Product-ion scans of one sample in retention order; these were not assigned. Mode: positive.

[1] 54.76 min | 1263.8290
956.862;999
973.008;595
955.970;456
872.509;351
955.084;277
613.193;227
969.971;226
782.864;223
630.568;216
1245.892;204
793.545;184
613.996;162
1183.895;151
996.867;139
781.750;122
892.750;119
1058.607;117
648.439;109
970.918;103
1205.269;94
1174.373;93
1006.921;88

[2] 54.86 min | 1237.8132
766.702;999
930.882;667
1177.211;581
588.588;474
930.036;459
758.024;313
781.709;307
686.865;246
587.774;208
808.685;206
569.436;201
593.834;195
758.642;188
1034.823;145
946.728;136
813.008;130
928.705;87
309.255;67
548.597;64
831.874;56
613.796;47

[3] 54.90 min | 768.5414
627.605;999
626.693;215
183.985;108
625.637;89
670.566;59
587.657;51
184.993;23
709.636;22
264.244;22

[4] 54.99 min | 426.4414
409.420;999
408.497;811
384.383;146
328.337;124
339.922;122
225.194;111
318.751;92
388.005;92
351.400;79
412.202;76
394.889;76
137.035;66
276.199;66
399.665;60
326.332;57
371.360;57
296.197;55
364.435;55
195.080;54
109.134;51
285.188;50
189.118;47

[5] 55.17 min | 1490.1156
758.729;999
732.729;934
759.719;818
733.705;725
746.722;125
772.739;118
773.741;115
747.716;102
1432.216;91
941.791;48
942.801;45
915.815;42
916.811;40

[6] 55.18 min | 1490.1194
758.719;999
732.698;897
772.722;148
746.756;123
941.735;68
1431.187;53
915.725;51

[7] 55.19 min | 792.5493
651.615;999
607.663;453
606.703;151
184.008;109
605.677;72

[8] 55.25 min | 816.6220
184.073;999
675.533;213
631.565;186
185.077;45
125.000;43
95.085;41
718.484;40
109.101;32
93.069;24
119.085;23
131.087;23
121.101;23

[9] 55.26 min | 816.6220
631.735;999
675.702;698
758.732;103
631.121;69
184.064;50
718.745;25
757.704;22

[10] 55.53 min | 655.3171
638.333;999
281.201;983
340.073;377
637.658;326
636.609;89
263.227;81
371.379;70
341.357;70
369.360;46
635.583;27
151.119;23
189.067;20

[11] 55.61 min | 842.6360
657.680;999
701.623;463
784.752;128
656.734;85
655.739;51
184.070;50
783.651;48
744.794;22

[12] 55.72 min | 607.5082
551.377;999
279.246;143
495.338;93
589.697;29
265.173;24
266.210;24

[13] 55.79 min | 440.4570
384.265;999
422.431;535
423.500;380
383.275;188
328.397;168
385.297;133
380.270;117
408.830;93
398.697;62
377.402;26
382.220;26
404.427;26

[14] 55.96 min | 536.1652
281.051;999
299.062;891
415.037;578
149.045;568
344.977;219
341.018;155
221.085;148
359.029;142
223.064;122
326.966;106
147.066;100
167.056;93
239.095;56
225.043;44
503.108;35
355.070;30

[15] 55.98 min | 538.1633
283.048;999
417.035;982
149.045;880
301.059;875
281.051;829
299.062;760
282.052;419
300.062;348
346.974;289
151.042;249
343.015;201
361.026;188
416.038;176
221.084;159
167.055;155
415.037;144
147.066;140
328.963;138
223.066;120
344.976;110
150.044;91
341.018;86

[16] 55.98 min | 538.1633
521.288;999
505.242;426
520.667;141
283.121;90
281.117;78
282.129;43
504.365;36
299.061;34
301.134;28

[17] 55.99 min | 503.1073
149.045;999
281.051;665
299.062;622
344.977;468
326.966;236
221.084;213
167.055;176
147.066;173
359.029;125
341.018;121
415.037;121
239.095;82
264.268;37
324.987;32
225.043;26
283.030;26
399.006;21

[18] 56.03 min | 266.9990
224.979;999
223.979;187
249.989;82
168.195;81
239.975;74
91.125;65

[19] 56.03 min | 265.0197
247.251;999
255.015;219
219.198;171
207.145;168
228.273;113
205.167;102
135.117;100
246.280;94
195.243;90
218.037;88
109.149;66
132.135;53
204.177;51
152.140;45
179.075;33
125.106;33

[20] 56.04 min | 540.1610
283.048;999
301.059;918
149.045;827
151.042;586
303.056;371
285.045;370
302.059;330
284.049;304
419.033;291
348.972;268
346.974;267
281.051;260
299.062;244
300.062;239
282.051;236
150.044;191
347.973;147
223.080;146
343.014;137
147.066;130
328.962;127
167.055;124

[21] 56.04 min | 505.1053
149.045;999
417.035;551
283.048;465
301.059;421
281.051;413
299.062;377
346.974;350
151.042;310
328.963;180
361.027;162
167.055;160
221.085;159
147.066;148
344.976;147
282.052;139
300.062;131
343.016;130
150.044;120
345.978;116
223.081;93
326.965;72
239.095;68

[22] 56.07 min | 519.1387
281.051;999
299.062;892
149.045;736
344.977;329
415.037;265
326.966;161
221.084;136
341.018;132
359.028;120
167.055;114
147.065;109
223.062;73
225.043;59
239.095;55

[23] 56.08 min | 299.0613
248.973;999
180.809;880

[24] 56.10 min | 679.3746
323.341;999
662.416;764
322.054;416
661.705;210
305.335;189
184.032;77
623.505;44
659.859;42
660.671;41
555.666;32

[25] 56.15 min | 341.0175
325.009;999
326.053;977
327.046;174
109.078;63
323.366;50
123.046;39
95.068;37
285.285;37
173.171;34
309.236;23
147.126;22
120.047;21
253.150;21

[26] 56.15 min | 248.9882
132.126;999
231.216;608
118.111;440
239.022;278
123.155;143
193.207;130
176.209;127
132.924;99
161.054;85
191.126;83
205.230;75
241.175;71
187.140;60
165.199;58
211.119;56
119.047;53
240.146;47
184.092;46
175.123;43
223.889;29
147.091;25
208.109;23

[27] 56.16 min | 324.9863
324.987;999
264.988;8
309.963;7
265.989;5

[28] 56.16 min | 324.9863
307.336;999
265.110;434
268.232;264
306.351;197
279.220;162
289.349;128
283.183;119
308.257;111
290.205;82
297.317;67
153.177;66
281.323;58
221.271;58
150.172;49
185.145;46
280.210;44
181.227;43
269.093;42
227.194;39
168.159;37
199.183;37
293.256;33

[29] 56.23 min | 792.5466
651.637;999
607.698;159
184.013;129
606.707;51
605.670;26
652.252;21

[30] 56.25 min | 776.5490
184.073;999
635.500;415
185.077;220
186.078;194
386.277;158
164.008;155
387.280;114
613.520;102
120.966;91
385.273;89
327.289;48
733.477;46
391.279;41
293.304;35
187.081;33
390.276;30
292.300;29
109.101;27
105.070;25
93.070;24
392.285;23
133.101;23

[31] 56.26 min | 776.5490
391.303;999
635.602;709
390.314;680
392.287;505
386.307;310
758.645;279
387.297;205
591.632;183
385.300;175
733.518;91
183.985;85
757.648;51
185.072;31
186.029;25
607.572;22

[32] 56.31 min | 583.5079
279.306;999
565.648;368
269.269;228
285.294;154
491.559;145
203.126;97
267.240;79
527.536;70
277.285;62
261.314;61
271.260;59
509.717;58
287.291;53
201.149;47
547.617;42
171.078;35
135.095;34
187.139;32
145.051;31
305.329;30
257.296;28
213.130;28

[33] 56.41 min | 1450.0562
725.635;999
724.641;651
726.615;630
364.276;353
692.652;349
758.648;324
365.278;225
947.913;208
948.888;193
361.275;117
584.608;104
362.281;91
706.731;91
946.884;86
772.712;81
717.667;74
583.560;65
366.313;65
707.764;58
585.707;50
716.503;45
732.707;44

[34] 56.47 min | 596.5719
538.536;999
578.383;379
520.667;264
579.496;211
551.469;71
236.276;68
561.606;66
564.639;46
520.040;43
540.157;36
184.015;31
539.422;30
356.287;29
543.199;25
329.308;23
231.198;21
533.470;20
466.320;20

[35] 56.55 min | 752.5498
391.329;999
390.334;676
365.323;666
734.672;565
392.322;518
364.328;513
388.353;326
366.320;302
362.307;234
389.351;229
387.331;178
363.339;142
361.330;140
733.688;134
611.622;81
709.696;27
693.536;26
266.293;25

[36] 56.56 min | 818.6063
183.999;999
677.631;194
759.590;111
633.668;45
635.654;28

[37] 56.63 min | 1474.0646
758.713;999
716.706;986
690.702;223
784.687;221
772.749;162
782.684;144
742.802;118
730.724;96
1415.251;95
941.807;91
732.746;64
750.737;55
972.976;50
728.621;43
704.734;39
718.775;38
706.885;34
707.846;34
692.817;34
768.785;32
925.888;32
746.980;30

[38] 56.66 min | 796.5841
184.015;999
736.614;568
737.583;194
612.603;87
735.754;62
184.992;41
753.582;35
613.625;31
655.754;30

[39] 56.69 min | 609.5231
279.283;999
591.621;712
305.338;627
269.233;229
285.321;168
355.195;159
287.287;157
517.732;150
267.292;97
203.206;95
311.316;90
535.632;89
171.139;84
573.733;83
451.654;82
161.085;76
213.253;75
281.227;74
303.349;72
271.323;71
201.232;71
135.031;62

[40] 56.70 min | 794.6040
184.014;999
735.577;857
611.594;177
184.967;149
527.403;38
794.612;30
653.643;27
526.499;21
185.971;21

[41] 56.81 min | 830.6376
184.073;999
647.501;770
146.982;377
625.519;138
248.104;76
771.494;66
124.999;36
339.290;25
185.078;25
645.572;24
478.331;22

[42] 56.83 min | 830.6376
771.592;999
645.737;188
647.659;183
772.617;80
184.023;47
812.733;35
689.609;23
248.153;20

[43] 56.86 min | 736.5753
184.073;999
185.077;248
186.078;103
125.000;35

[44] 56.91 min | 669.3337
652.273;999
295.275;887
340.010;300
277.235;98
650.998;45
650.101;31

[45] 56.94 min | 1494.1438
760.719;999
734.716;893
735.653;189
761.684;189
774.716;137
748.719;131
917.720;59
943.724;58
1435.204;57
775.721;28
749.732;27
1436.200;21

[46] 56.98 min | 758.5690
184.005;999
698.572;394
699.546;132
574.528;52
697.655;41

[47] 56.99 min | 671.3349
654.379;999
295.308;542
296.314;265
342.031;207
653.502;193
340.073;137
341.050;58
278.303;48
651.871;36
182.217;24
279.345;24
277.336;23

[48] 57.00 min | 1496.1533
761.641;999
735.663;934
760.715;753
734.705;742
762.612;351
736.640;298
775.681;151
749.688;139
748.657;104
774.667;102
1436.088;67
1437.136;65
944.734;63
918.717;61
776.672;55
750.731;42
917.667;40
943.695;39
760.090;34
919.684;24
945.703;23

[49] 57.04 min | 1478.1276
718.620;999
760.640;731
744.665;148
774.643;140
943.646;105
732.683;105
734.628;91
1419.211;55
901.772;33
761.712;22
758.702;21

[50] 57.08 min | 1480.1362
719.681;999
718.690;697
761.697;663
720.676;563
760.671;526
762.694;361
734.692;310
746.676;304
775.807;149
733.750;120
1421.174;114
745.732;104
735.710;81
944.858;75
776.760;74
744.804;67
774.721;66
732.788;57
736.713;50
945.856;48
902.871;46
943.915;44

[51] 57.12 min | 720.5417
579.668;999
184.063;433
578.695;149
577.710;102
185.047;72
186.052;25

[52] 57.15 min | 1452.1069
734.597;999
718.654;922
692.599;489
760.662;344
1160.931;308
1159.914;189
748.628;125
732.649;122
917.705;99
717.986;79
774.724;71
943.782;69
632.759;67
1393.136;65
706.709;64
633.741;44
719.579;37
735.725;34
901.709;32
1248.958;30
716.686;25
761.651;25

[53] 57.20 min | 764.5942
184.073;999
186.078;421
185.077;420
187.081;92
125.000;40

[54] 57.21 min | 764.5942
184.051;999
185.025;589
186.039;522
187.051;102
379.403;27
378.365;27
623.702;22
705.673;21

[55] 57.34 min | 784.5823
724.689;999
184.055;492
725.634;354
600.685;155
723.849;133
601.702;52
599.698;28

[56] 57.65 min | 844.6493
786.694;999
703.645;911
659.725;620
785.660;331
184.103;195
658.843;117
784.735;105
826.681;60
657.724;47
787.506;42
682.887;35
389.381;28
661.585;20

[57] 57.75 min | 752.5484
363.289;999
388.293;377
389.295;286
184.073;231
611.543;203
387.288;192
390.277;157
360.260;126
693.486;94
361.264;91
146.981;90
752.542;86
365.265;82
186.078;75
359.258;73
185.075;62
734.536;60
95.085;58
364.262;52
366.262;40
670.684;38
133.101;37

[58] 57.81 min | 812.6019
184.028;999
185.031;226
752.645;154
627.700;89
753.747;55
186.047;54
751.629;39

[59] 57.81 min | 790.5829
184.073;999
649.517;568
185.077;372
186.078;316
164.008;222
747.493;187
627.534;113
120.966;76
187.081;63
341.305;32
125.000;20

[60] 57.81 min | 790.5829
649.609;999
747.588;971
605.647;572
184.023;530
185.008;218
186.021;159
731.651;61
667.640;55
187.066;30

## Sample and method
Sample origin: Homo sapiens
Acquired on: LTQ Orbitrap Velos
Method: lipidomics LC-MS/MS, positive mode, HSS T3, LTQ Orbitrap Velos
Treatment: mock infection (no virus)
Material: primary lung fibroblasts
Time: 48 h
Data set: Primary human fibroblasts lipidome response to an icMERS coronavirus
